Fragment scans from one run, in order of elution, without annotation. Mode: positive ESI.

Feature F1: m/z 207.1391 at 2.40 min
                   mz    relative abundance
              107.088                    58
              109.105                   100
              119.087                    64
              123.117                    67
              125.061                    58
              130.088                    79
              145.100                    76
              156.041                    73
              158.058                    33
              191.024                    61

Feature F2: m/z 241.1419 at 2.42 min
                   mz    relative abundance
               99.039                    13
              123.080                    16
              139.077                    18
              143.111                    15
              161.097                    14
              177.030                    14
              177.086                    21
              197.077                    14
              207.135                    21
              210.110                    17
              217.042                    17
              223.128                    15
              225.107                    15
              241.140                   100

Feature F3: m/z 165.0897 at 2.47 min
                   mz    relative abundance
              105.035                    18
              109.099                    18
              116.972                    23
              123.084                    24
              149.051                    23
              165.087                   100

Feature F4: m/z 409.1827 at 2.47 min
                   mz    relative abundance
              124.038                    53
              141.050                    19
              166.053                    18
              223.131                    18
              250.068                    37
              251.087                    22
              253.134                    19
              268.086                    22
              278.163                   100
              291.066                    19
              295.130                    17
              302.102                    17
              407.137                    17
              409.186                    34

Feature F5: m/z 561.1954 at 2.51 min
                   mz    relative abundance
              189.047                    26
              193.138                    25
              251.126                    26
              271.051                    31
              283.120                    41
              283.151                    52
              295.110                    27
              300.112                    36
              321.158                    29
              328.093                    26
              367.150                    26
              439.161                    33
              519.271                    26
              561.189                   100

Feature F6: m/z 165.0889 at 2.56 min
                   mz    relative abundance
               95.082                    12
              105.037                     9
              108.053                    16
              121.102                    14
              123.064                    13
              130.047                    16
              147.081                    11
              149.095                    13
              165.087                   100

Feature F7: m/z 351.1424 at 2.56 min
                   mz    relative abundance
              125.096                    25
              126.065                    24
              181.051                    29
              183.096                    27
              210.141                    31
              230.116                    31
              235.002                    28
              239.126                    28
              250.083                    34
              257.113                    29
              285.131                    27
              297.180                    33
              323.109                    24
              351.144                   100

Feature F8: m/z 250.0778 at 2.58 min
                   mz    relative abundance
               95.086                    27
               98.978                    16
              107.048                    29
              125.094                    16
              135.077                    16
              163.064                    16
              176.069                    16
              177.059                    20
              184.051                    22
              193.065                    25
              201.006                    21
              233.122                    16
              237.028                    35
              250.078                   100

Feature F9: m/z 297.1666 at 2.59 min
                   mz    relative abundance
              123.078                    14
              125.065                    13
              149.061                    30
              149.102                    13
              173.101                    15
              176.069                    13
              185.101                    14
              187.074                    24
              191.108                    35
              201.075                    15
              203.071                    43
              217.113                    13
              245.116                    23
              297.166                   100

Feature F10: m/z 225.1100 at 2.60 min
                   mz    relative abundance
               99.044                    22
              109.103                    33
              113.061                    20
              123.079                    26
              153.034                    19
              155.053                    24
              165.128                    20
              171.066                    20
              182.081                    20
              191.093                    23
              202.060                    23
              207.139                    32
              209.119                    20
              225.109                   100

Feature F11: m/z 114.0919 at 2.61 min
                   mz    relative abundance
               96.848                     9
              114.091                   100

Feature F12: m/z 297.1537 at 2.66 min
                   mz    relative abundance
              129.054                    85
              133.074                    90
              149.103                    82
              151.074                    87
              182.068                    95
              192.074                    80
              193.087                    82
              200.077                    87
              225.149                    90
              245.132                    80
              263.068                    85
              279.080                   100
              280.145                   100
              281.138                    87

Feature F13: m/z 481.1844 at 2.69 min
                   mz    relative abundance
              137.061                    50
              168.069                    49
              181.048                    58
              229.078                    46
              247.085                    49
              251.128                    61
              267.156                    79
              270.144                    41
              271.117                    64
              282.119                    47
              295.114                    46
              315.125                    57
              393.135                   100
              429.110                    66

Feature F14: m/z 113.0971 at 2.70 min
                   mz    relative abundance
               93.070                    17
               95.085                   100
               96.081                    16
              113.098                    64

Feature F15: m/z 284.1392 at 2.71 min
                   mz    relative abundance
               95.050                    52
              105.070                    54
              127.024                    62
              129.020                    59
              139.076                   100
              153.085                    49
              160.118                    49
              183.099                    59
              189.092                    56
              196.083                    56
              206.120                    48
              215.145                    51
              265.142                    84
              271.071                    56

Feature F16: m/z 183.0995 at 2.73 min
                   mz    relative abundance
               97.066                     9
              113.063                    14
              119.079                     8
              125.059                     8
              125.099                    11
              127.078                    12
              135.052                     9
              140.060                    10
              164.071                    10
              165.046                     9
              166.105                     9
              167.105                    10
              181.078                    12
              183.099                   100

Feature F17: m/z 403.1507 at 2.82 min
                   mz    relative abundance
              113.044                    20
              113.073                   100
              113.099                    21
              143.154                    18
              161.056                    17
              169.051                    16
              191.073                    21
              210.081                    17
              227.171                    17
              239.083                    21
              276.071                    18
              369.130                    27
              401.191                    26
              401.225                    21

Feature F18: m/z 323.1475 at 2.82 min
                   mz    relative abundance
               93.071                    13
              125.097                    17
              175.067                    12
              191.082                    12
              201.004                    12
              203.108                    12
              205.086                    13
              228.135                    12
              297.156                    15
              305.137                    12
              307.172                    11
              307.251                    13
              321.132                    18
              323.148                   100

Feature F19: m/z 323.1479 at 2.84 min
                   mz    relative abundance
              101.061                     9
              107.051                    11
              123.078                    10
              129.090                     9
              179.033                    13
              189.127                    11
              204.994                     9
              221.109                    10
              237.908                     9
              282.996                     9
              305.139                    16
              321.129                     9
              321.170                    15
              323.147                   100

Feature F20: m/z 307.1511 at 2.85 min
                   mz    relative abundance
              107.049                    11
              125.099                    15
              149.022                    12
              191.109                    11
              206.050                    11
              209.060                    11
              216.957                    13
              229.081                    17
              265.078                    15
              289.072                    10
              289.140                    14
              291.192                    13
              305.097                    10
              307.151                   100

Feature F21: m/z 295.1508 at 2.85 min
                   mz    relative abundance
               95.053                    29
              123.078                    29
              129.072                    30
              181.060                    53
              183.081                    29
              199.134                    29
              211.072                    34
              211.115                    29
              231.192                    32
              237.092                    69
              267.147                    35
              278.099                    32
              279.139                   100
              295.154                    52

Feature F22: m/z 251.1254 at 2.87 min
                   mz    relative abundance
               97.067                    10
              109.103                    12
              136.086                    13
              177.167                    10
              201.078                    10
              210.112                    10
              211.072                    11
              211.106                    10
              214.147                    10
              222.052                    10
              232.110                    12
              233.071                    15
              242.094                    10
              251.124                   100

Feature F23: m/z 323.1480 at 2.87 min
                   mz    relative abundance
              111.048                    23
              125.103                    25
              141.091                    25
              155.107                    27
              229.107                    27
              243.161                    27
              244.097                    23
              259.074                    27
              267.098                    26
              272.097                    30
              297.004                    25
              307.190                    32
              321.129                    27
              323.144                   100

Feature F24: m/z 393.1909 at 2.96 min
                   mz    relative abundance
              165.051                    27
              167.068                    50
              175.074                    46
              177.092                   100
              181.086                    41
              193.084                    73
              205.114                    33
              221.117                    36
              230.128                    28
              263.161                    37
              268.167                    28
              282.135                    32
              299.091                    32
              391.193                    34

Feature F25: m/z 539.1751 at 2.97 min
                   mz    relative abundance
              163.077                    19
              177.001                    15
              181.053                    29
              197.081                    14
              219.102                    34
              225.053                    16
              240.128                    17
              242.157                    14
              267.157                   100
              297.167                    20
              337.045                    15
              345.170                    21
              350.213                    15
              409.091                    14

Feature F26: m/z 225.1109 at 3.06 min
                   mz    relative abundance
               95.088                    31
               99.041                    57
              101.055                    34
              109.111                    29
              127.093                    31
              127.113                    53
              139.116                    36
              160.057                    31
              167.032                    31
              168.112                    30
              189.120                    31
              207.064                    36
              207.114                    49
              225.111                   100

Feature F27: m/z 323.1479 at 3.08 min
                   mz    relative abundance
              121.093                    35
              123.039                    44
              127.040                    28
              145.108                    41
              179.110                    32
              181.123                    29
              190.043                    33
              207.136                    33
              220.066                    35
              223.098                    33
              304.188                    30
              305.176                    31
              306.138                    33
              323.145                   100

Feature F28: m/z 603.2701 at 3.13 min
                   mz    relative abundance
              167.068                    21
              227.059                    34
              244.126                    21
              245.068                    27
              263.082                    46
              302.193                    18
              305.140                    15
              307.150                    34
              355.225                    16
              395.203                    21
              415.165                   100
              416.173                    32
              433.173                    38
              557.277                    15

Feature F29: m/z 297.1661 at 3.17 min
                   mz    relative abundance
               95.084                    26
               99.042                    25
              107.049                    25
              124.083                    19
              125.059                    20
              139.078                    18
              156.066                    18
              189.113                    16
              201.101                    19
              221.118                    19
              253.068                    23
              277.087                    24
              278.140                    19
              297.168                   100

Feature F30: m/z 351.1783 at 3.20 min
                   mz    relative abundance
              105.072                    17
              150.126                    21
              167.107                    15
              191.110                    18
              220.060                    18
              220.172                    17
              225.137                    17
              257.114                    19
              277.084                    16
              294.129                    15
              317.181                    20
              342.143                    17
              349.161                    20
              351.178                   100

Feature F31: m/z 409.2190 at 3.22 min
                   mz    relative abundance
               75.046                    29
              139.088                    25
              171.118                    33
              177.083                    29
              196.083                    26
              211.107                    26
              232.797                    26
              236.132                    33
              293.177                    26
              297.091                    28
              314.155                    30
              407.164                    43
              407.206                    32
              409.221                   100

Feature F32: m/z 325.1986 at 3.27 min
                   mz    relative abundance
              127.115                     9
              133.066                    13
              137.058                     9
              162.122                     7
              163.075                    19
              181.049                    11
              182.057                     7
              207.104                     7
              230.068                     9
              286.030                     8
              289.147                    12
              309.165                     9
              309.203                    11
              325.200                   100

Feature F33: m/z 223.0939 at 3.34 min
                   mz    relative abundance
               97.104                    23
              113.063                    18
              124.076                    23
              155.072                    25
              162.089                    17
              163.112                    20
              178.131                    16
              197.068                    16
              204.096                    15
              205.116                    15
              207.100                    16
              210.083                    18
              213.099                    21
              223.093                   100

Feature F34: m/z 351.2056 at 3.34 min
                   mz    relative abundance
               83.049                    39
              113.058                    37
              137.096                    46
              177.090                    34
              189.093                    31
              228.086                    31
              235.087                    37
              243.096                    40
              248.140                    45
              273.139                    31
              294.170                    35
              339.104                    37
              349.165                   100
              349.195                    51

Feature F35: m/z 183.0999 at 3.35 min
                   mz    relative abundance
              113.067                    25
              117.070                    18
              123.045                    22
              127.120                    20
              137.131                    19
              141.091                    20
              145.189                    20
              147.081                    19
              149.095                    20
              156.141                    18
              160.047                    21
              165.090                    18
              177.977                    19
              183.097                   100

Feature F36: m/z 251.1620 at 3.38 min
                   mz    relative abundance
               93.070                   100
              107.090                    82
              129.070                    88
              137.064                    79
              149.022                    85
              157.093                    79
              201.101                   100
              215.139                    88
              220.101                    88
              224.146                    88
              230.077                    82
              232.132                    85
              233.122                    88
              235.137                    94

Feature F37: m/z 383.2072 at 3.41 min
                   mz    relative abundance
              105.070                    25
              183.031                    32
              215.113                    31
              230.056                    31
              257.088                    27
              308.065                    29
              314.194                    30
              336.180                    31
              345.149                    26
              347.151                    26
              362.176                    28
              365.193                    28
              381.226                   100
              383.203                    59

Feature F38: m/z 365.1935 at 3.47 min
                   mz    relative abundance
               99.045                    13
              148.097                    19
              163.079                    14
              183.063                    15
              203.077                    15
              203.095                    13
              219.112                    15
              272.097                    15
              286.130                    13
              321.165                    22
              343.219                    15
              349.201                    30
              363.171                    46
              365.194                   100

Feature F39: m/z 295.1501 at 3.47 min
                   mz    relative abundance
              173.098                    15
              176.148                    16
              178.131                    20
              187.119                    16
              207.135                    15
              213.105                    17
              217.006                    15
              219.141                    19
              227.125                    18
              237.122                    17
              277.119                    45
              278.174                    27
              293.167                    25
              295.151                   100

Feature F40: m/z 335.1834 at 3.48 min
                   mz    relative abundance
              114.063                    41
              119.050                    41
              141.086                    42
              143.066                    41
              151.064                    49
              161.080                    40
              201.106                    45
              218.114                    49
              237.082                    42
              286.086                    48
              289.207                    42
              318.213                    53
              333.119                    45
              335.181                   100

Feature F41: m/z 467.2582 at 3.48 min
                   mz    relative abundance
              145.088                    21
              231.126                    26
              238.154                    20
              239.095                    29
              239.127                    26
              317.162                    18
              349.159                    23
              351.171                    20
              433.283                    19
              448.274                    19
              449.258                    30
              465.159                    23
              465.237                    51
              467.264                   100

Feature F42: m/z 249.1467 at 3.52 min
                   mz    relative abundance
               95.082                    23
              123.065                    21
              125.043                    28
              156.079                    31
              161.092                    21
              168.076                    22
              204.094                    20
              207.104                    23
              208.114                    26
              209.112                    23
              228.109                    29
              231.150                    20
              236.124                    27
              249.150                   100

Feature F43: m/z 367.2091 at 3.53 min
                   mz    relative abundance
               93.073                    15
              109.065                    13
              113.061                    13
              151.036                    13
              182.143                    13
              183.100                    13
              189.097                    13
              195.109                    13
              221.033                    15
              285.101                    13
              349.202                    14
              365.190                    36
              365.221                    19
              367.210                   100

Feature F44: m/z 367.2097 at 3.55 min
                   mz    relative abundance
              137.026                    24
              165.088                    24
              183.103                    35
              193.094                    22
              196.111                    22
              208.137                    25
              275.082                    24
              331.207                    24
              349.179                    27
              349.211                    27
              351.231                    27
              352.202                    30
              365.197                    64
              367.208                   100

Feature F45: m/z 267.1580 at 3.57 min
                   mz    relative abundance
               95.072                    15
               95.087                    22
              108.057                    14
              127.080                    17
              135.082                    13
              153.095                    13
              189.130                    13
              209.123                    13
              209.149                    13
              212.068                    16
              248.090                    28
              249.146                    17
              251.196                    13
              267.155                   100

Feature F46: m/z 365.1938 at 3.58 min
                   mz    relative abundance
               95.086                    26
               99.045                    25
              119.085                    27
              143.102                    31
              177.091                    24
              185.095                    25
              193.099                    24
              197.046                    24
              267.179                    37
              319.187                    29
              349.196                    31
              363.171                    35
              363.223                    29
              365.194                   100

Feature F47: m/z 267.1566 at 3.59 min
                   mz    relative abundance
              123.022                     9
              131.084                     8
              139.073                     8
              143.068                     8
              161.079                     8
              163.111                     9
              183.085                     8
              193.052                     8
              197.111                     8
              231.097                     9
              231.129                     8
              233.155                     8
              249.148                    13
              267.156                   100

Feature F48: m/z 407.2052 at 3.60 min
                   mz    relative abundance
              112.076                    17
              123.044                    18
              167.145                    17
              188.981                    17
              214.115                    18
              233.151                    57
              277.123                    17
              328.685                    17
              331.119                    25
              335.184                    23
              392.143                    17
              404.111                    18
              405.186                    32
              407.207                   100

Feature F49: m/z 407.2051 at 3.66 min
                   mz    relative abundance
              113.102                    10
              123.049                    13
              167.068                     9
              179.154                     9
              193.122                    10
              219.154                     9
              251.127                    44
              265.140                     9
              275.092                    12
              289.147                    10
              351.161                     9
              389.259                    13
              405.222                    21
              407.206                   100

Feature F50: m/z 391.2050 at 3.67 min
                   mz    relative abundance
               83.050                    46
              137.096                    46
              165.123                    46
              205.092                    51
              212.083                    51
              217.154                    59
              222.088                    49
              227.126                   100
              249.158                    51
              258.050                    47
              281.073                    62
              311.190                    49
              373.196                    83
              389.195                    72

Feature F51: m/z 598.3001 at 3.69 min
                   mz    relative abundance
              155.036                    19
              167.073                    38
              183.104                    17
              184.072                   100
              263.201                    16
              345.130                    18
              409.317                    17
              489.250                    17
              543.282                    17
              595.277                    24
              595.350                    21
              596.320                    19
              596.342                    20
              598.300                    78

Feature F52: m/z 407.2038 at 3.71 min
                   mz    relative abundance
              170.060                    12
              172.081                    12
              173.044                    11
              191.035                    11
              225.057                    12
              227.134                    12
              233.141                    11
              251.125                    25
              252.129                    20
              252.169                    11
              389.192                    16
              405.193                    18
              405.219                    15
              407.205                   100

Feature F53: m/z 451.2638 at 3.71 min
                   mz    relative abundance
              122.079                    17
              159.116                    18
              161.057                    18
              249.152                    16
              303.166                    17
              381.184                    18
              393.257                    17
              394.241                    17
              415.168                    16
              434.264                    21
              435.275                    28
              449.211                    25
              449.251                    82
              451.263                   100

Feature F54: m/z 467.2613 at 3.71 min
                   mz    relative abundance
              155.110                    28
              213.108                    26
              218.091                    24
              252.131                    29
              255.132                    25
              332.194                    26
              357.090                    26
              367.214                    28
              416.199                    24
              437.282                    29
              448.272                    26
              465.247                    57
              465.277                    37
              467.258                   100

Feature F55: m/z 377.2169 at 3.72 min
                   mz    relative abundance
               95.057                    52
              111.082                    41
              119.094                    42
              123.118                    38
              161.089                    37
              230.086                    40
              242.101                    38
              245.136                   100
              252.160                    42
              322.094                    38
              357.172                    77
              359.209                    90
              362.122                    48
              375.181                    87

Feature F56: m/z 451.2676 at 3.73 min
                   mz    relative abundance
              172.105                    10
              217.139                    11
              251.130                    15
              253.132                    10
              267.115                    13
              297.050                    11
              306.155                    10
              335.190                    11
              351.183                    13
              359.204                    11
              405.230                    15
              449.216                    25
              449.255                    40
              451.266                   100

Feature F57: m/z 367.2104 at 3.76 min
                   mz    relative abundance
              123.018                    15
              125.054                    16
              183.822                    16
              195.100                   100
              196.104                    29
              199.141                    16
              207.102                    17
              265.124                    22
              267.160                    15
              301.166                    15
              350.236                    15
              365.194                    51
              365.227                    22
              367.210                    74

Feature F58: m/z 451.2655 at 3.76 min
                   mz    relative abundance
              125.097                    11
              163.019                    11
              238.099                    17
              245.136                    32
              261.134                    14
              281.130                    12
              287.151                    17
              288.151                    18
              297.174                    12
              406.161                    11
              431.223                    13
              435.240                    11
              449.256                    31
              451.270                   100

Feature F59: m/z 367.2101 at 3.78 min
                   mz    relative abundance
               83.050                    13
              121.104                    16
              147.045                    16
              167.195                    17
              179.103                    15
              210.107                    15
              225.122                    16
              230.186                    14
              247.075                    22
              271.084                    15
              347.194                    23
              365.191                   100
              365.239                    21
              367.207                    71

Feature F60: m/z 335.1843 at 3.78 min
                   mz    relative abundance
              111.077                    24
              144.059                    25
              164.073                    24
              167.074                    24
              175.093                    24
              181.099                    29
              187.117                    29
              251.057                    31
              251.152                    23
              255.151                    29
              263.104                    23
              275.165                    26
              299.189                    24
              335.183                   100

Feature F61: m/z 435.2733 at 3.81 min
                   mz    relative abundance
              157.063                    32
              167.074                    40
              167.102                    28
              197.083                    30
              247.038                    31
              251.079                    38
              399.197                    51
              401.199                    29
              416.220                    36
              419.299                    29
              433.195                    47
              433.207                    40
              433.223                    42
              435.270                   100

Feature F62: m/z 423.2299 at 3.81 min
                   mz    relative abundance
              139.074                    45
              167.079                    51
              167.110                    44
              194.120                    45
              196.111                    42
              210.855                    56
              305.142                    42
              309.146                    44
              335.187                    45
              363.106                    50
              407.241                    52
              421.186                    60
              421.224                    69
              423.234                   100

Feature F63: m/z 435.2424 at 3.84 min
                   mz    relative abundance
              181.048                    20
              201.106                    21
              202.124                    20
              213.110                    25
              232.126                    27
              259.155                    22
              344.652                    21
              412.170                    20
              417.224                    27
              417.264                    31
              418.253                    21
              419.277                    29
              433.221                    55
              435.236                   100

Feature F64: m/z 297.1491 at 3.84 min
                   mz    relative abundance
              111.083                    51
              141.088                    45
              151.113                    45
              167.072                    53
              199.074                    63
              209.114                    69
              210.133                    57
              234.132                    51
              237.094                   100
              261.128                    66
              268.111                    47
              279.134                    57
              279.147                    60
              279.197                    48

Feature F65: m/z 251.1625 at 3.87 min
                   mz    relative abundance
              157.100                     8
              158.105                    12
              160.052                     9
              171.116                     8
              173.015                     8
              191.085                    17
              195.061                    11
              201.104                     8
              218.096                    14
              233.077                     9
              233.116                    10
              235.931                     6
              249.060                    11
              251.161                   100

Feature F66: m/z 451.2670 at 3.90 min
                   mz    relative abundance
              125.101                    12
              173.126                    17
              214.112                    11
              217.144                    12
              227.101                    11
              247.128                    14
              251.161                    13
              261.134                    15
              343.134                    12
              415.249                    12
              431.224                    27
              432.223                    22
              449.248                    53
              451.264                   100

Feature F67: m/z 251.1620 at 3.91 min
                   mz    relative abundance
               95.045                     6
              121.053                     6
              123.078                     5
              125.052                     5
              125.096                     6
              127.057                     6
              137.098                     5
              151.110                     7
              169.119                    10
              205.151                     7
              209.120                     5
              232.086                     6
              235.167                    12
              251.160                   100

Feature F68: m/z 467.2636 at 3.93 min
                   mz    relative abundance
              155.095                    25
              167.102                    23
              172.136                    22
              260.159                    26
              295.123                    25
              329.097                    23
              331.156                    26
              331.192                    29
              373.207                    23
              386.133                    26
              413.230                    25
              429.260                    23
              465.247                    71
              467.261                   100

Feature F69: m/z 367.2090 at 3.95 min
                   mz    relative abundance
              123.078                    11
              135.044                    11
              164.068                    11
              165.125                    13
              173.101                    13
              211.159                    12
              247.084                    11
              251.114                    11
              267.949                    12
              347.190                    12
              349.234                    11
              365.194                    27
              365.240                    18
              367.207                   100

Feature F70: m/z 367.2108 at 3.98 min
                   mz    relative abundance
               95.088                    13
              153.083                    13
              167.073                    12
              167.100                    15
              179.129                    13
              187.095                    11
              191.104                    14
              211.095                    11
              241.135                    13
              349.200                    15
              365.130                    13
              365.189                    30
              365.231                    18
              367.208                   100

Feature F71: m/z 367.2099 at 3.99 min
                   mz    relative abundance
              107.084                    22
              143.095                    17
              165.008                    14
              175.075                    14
              189.124                    14
              191.065                    13
              213.111                    13
              229.147                    13
              267.160                    15
              283.157                    13
              321.208                    14
              365.190                    21
              365.229                    17
              367.206                   100

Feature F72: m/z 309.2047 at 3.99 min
                   mz    relative abundance
              137.052                    26
              151.074                    28
              165.089                    31
              171.100                    28
              206.159                    30
              209.122                    54
              209.155                    40
              281.133                    32
              282.176                    26
              283.086                    26
              287.125                    25
              291.159                    25
              293.214                    32
              309.204                   100

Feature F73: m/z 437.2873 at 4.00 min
                   mz    relative abundance
               99.079                    22
              121.067                    24
              176.083                    22
              189.125                    24
              192.069                    26
              197.049                    38
              207.075                    22
              312.132                    24
              373.192                    22
              417.237                    24
              417.249                    22
              435.243                   100
              435.276                    48
              437.287                    93

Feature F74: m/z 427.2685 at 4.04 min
                   mz    relative abundance
              107.082                    32
              109.068                    39
              137.061                    48
              190.081                    32
              227.125                    38
              254.172                    33
              276.133                    36
              277.148                    32
              351.219                    38
              357.182                    34
              413.256                    36
              425.217                   100
              425.246                    71
              427.265                    66

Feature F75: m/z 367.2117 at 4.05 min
                   mz    relative abundance
              105.004                    65
              141.055                    71
              181.077                    64
              213.089                    65
              219.103                    69
              240.066                    67
              267.162                    69
              281.139                    64
              283.136                    65
              293.132                    98
              319.148                    67
              319.190                   100
              347.185                   100
              349.202                    67

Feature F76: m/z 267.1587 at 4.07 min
                   mz    relative abundance
               81.072                    90
               95.051                    56
              119.085                    69
              142.119                   100
              149.066                    62
              164.080                    82
              167.101                    74
              185.054                    90
              185.130                    56
              195.166                    77
              209.115                    64
              220.136                    64
              231.171                    80
              233.116                    82

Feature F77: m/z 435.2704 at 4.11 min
                   mz    relative abundance
               99.044                    10
              125.095                    16
              213.111                    38
              227.127                    41
              231.122                    19
              245.142                    13
              262.123                    11
              319.149                    16
              383.210                    21
              401.218                    53
              402.217                    28
              433.231                    20
              433.262                    31
              435.272                   100

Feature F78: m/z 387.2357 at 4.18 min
                   mz    relative abundance
               97.102                    22
              101.101                    15
              160.050                    12
              171.103                    21
              189.111                    33
              223.140                    15
              227.041                    14
              233.165                    12
              248.097                    13
              299.144                    14
              333.158                    19
              358.148                    12
              370.241                    13
              387.238                   100

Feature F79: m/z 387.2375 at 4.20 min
                   mz    relative abundance
              138.124                    23
              164.162                    21
              167.130                    22
              189.116                    22
              225.116                    25
              230.119                    21
              234.154                    22
              243.174                    23
              247.087                    27
              276.210                    22
              285.148                    24
              293.183                    25
              370.156                    22
              387.238                   100

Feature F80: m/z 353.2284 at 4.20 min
                   mz    relative abundance
              183.104                    42
              189.121                    20
              195.124                    20
              197.083                    20
              223.140                    27
              227.144                    27
              236.075                    22
              254.149                    29
              255.157                    24
              269.149                    24
              305.066                    20
              336.110                    20
              351.208                    22
              353.232                   100

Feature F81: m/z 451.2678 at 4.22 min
                   mz    relative abundance
              118.086                    13
              161.095                    13
              181.060                    12
              185.077                    15
              195.134                    12
              208.129                    14
              213.117                    12
              248.072                    13
              300.223                    15
              351.150                    15
              357.119                    13
              433.263                    28
              449.248                    72
              451.269                   100

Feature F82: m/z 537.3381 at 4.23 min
                   mz    relative abundance
               97.066                    13
              177.107                    12
              184.076                    13
              209.117                    16
              231.175                    12
              265.146                    12
              302.124                    13
              356.127                    14
              381.207                    12
              416.074                    12
              419.163                    13
              535.246                    12
              535.325                    73
              537.339                   100

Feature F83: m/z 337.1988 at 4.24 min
                   mz    relative abundance
               86.097                    13
              144.100                    15
              164.111                    11
              167.074                    12
              167.107                    11
              207.095                    12
              303.164                    13
              309.111                    12
              309.160                    14
              320.224                    11
              335.140                    10
              335.188                    14
              335.219                    17
              337.199                   100

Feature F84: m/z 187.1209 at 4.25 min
                   mz    relative abundance
               94.075                    31
              151.150                    13
              159.101                    23
              169.111                    34
              173.109                    14
              187.120                   100

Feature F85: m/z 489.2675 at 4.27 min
                   mz    relative abundance
              135.119                    41
              159.073                    42
              163.114                    84
              189.114                    52
              227.128                    67
              245.143                    59
              261.031                    47
              262.122                    51
              265.144                   100
              298.241                    42
              335.188                    56
              471.256                    72
              472.257                    43
              487.227                    50

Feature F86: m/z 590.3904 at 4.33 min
                   mz    relative abundance
              110.067                    79
              127.104                    88
              173.134                    79
              229.138                    88
              231.110                    79
              243.148                   100
              358.225                    79
              377.195                    90
              388.200                    83
              408.296                    79
              413.220                    83
              475.272                    88
              477.276                    98
              537.335                    90

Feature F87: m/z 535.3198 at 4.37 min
                   mz    relative abundance
              113.053                    21
              123.120                    19
              158.125                    19
              197.150                    21
              219.146                    18
              289.151                    23
              340.105                    21
              349.059                    17
              420.216                    18
              449.306                    18
              517.307                    32
              533.268                    46
              533.311                    57
              535.322                   100

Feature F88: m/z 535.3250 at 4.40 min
                   mz    relative abundance
              129.090                    12
              188.109                    14
              228.099                    13
              249.140                    15
              255.092                    12
              277.143                    14
              353.189                    12
              401.222                    13
              419.245                    19
              491.301                    12
              533.238                    27
              533.267                    30
              533.307                    34
              535.320                   100

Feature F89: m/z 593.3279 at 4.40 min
                   mz    relative abundance
              100.036                    28
              219.103                    28
              221.085                    34
              245.150                    30
              291.134                    32
              335.187                    38
              351.126                    34
              377.200                    31
              435.235                    40
              549.328                    37
              555.279                    31
              556.279                    29
              591.312                    63
              593.330                   100

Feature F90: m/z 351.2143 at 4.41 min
                   mz    relative abundance
              109.063                    10
              127.075                     9
              129.076                     9
              133.098                    12
              151.064                    10
              175.111                     9
              182.127                    11
              183.103                     9
              187.064                     9
              207.092                    12
              317.201                     9
              332.171                    10
              333.158                     9
              351.212                   100

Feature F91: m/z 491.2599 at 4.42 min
                   mz    relative abundance
              135.126                    28
              194.083                    26
              209.116                    40
              215.147                    26
              227.127                    35
              238.809                    38
              253.143                    31
              318.173                    28
              322.146                    28
              333.173                    31
              335.180                    83
              374.189                    28
              489.254                    38
              491.257                   100

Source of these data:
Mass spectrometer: maXis
Study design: Healthy volunteers wore silver-threaded (X-Static) and non-silver T-shirts in alternating phases over about 11 weeks. Skin swabs from armpits, chest and back, plus shirt swabs, were profiled by LC-MS/MS to see how silver clothing changes skin chemistry and microbiome.
Sample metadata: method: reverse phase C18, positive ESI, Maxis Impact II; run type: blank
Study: Lululemon clothes study
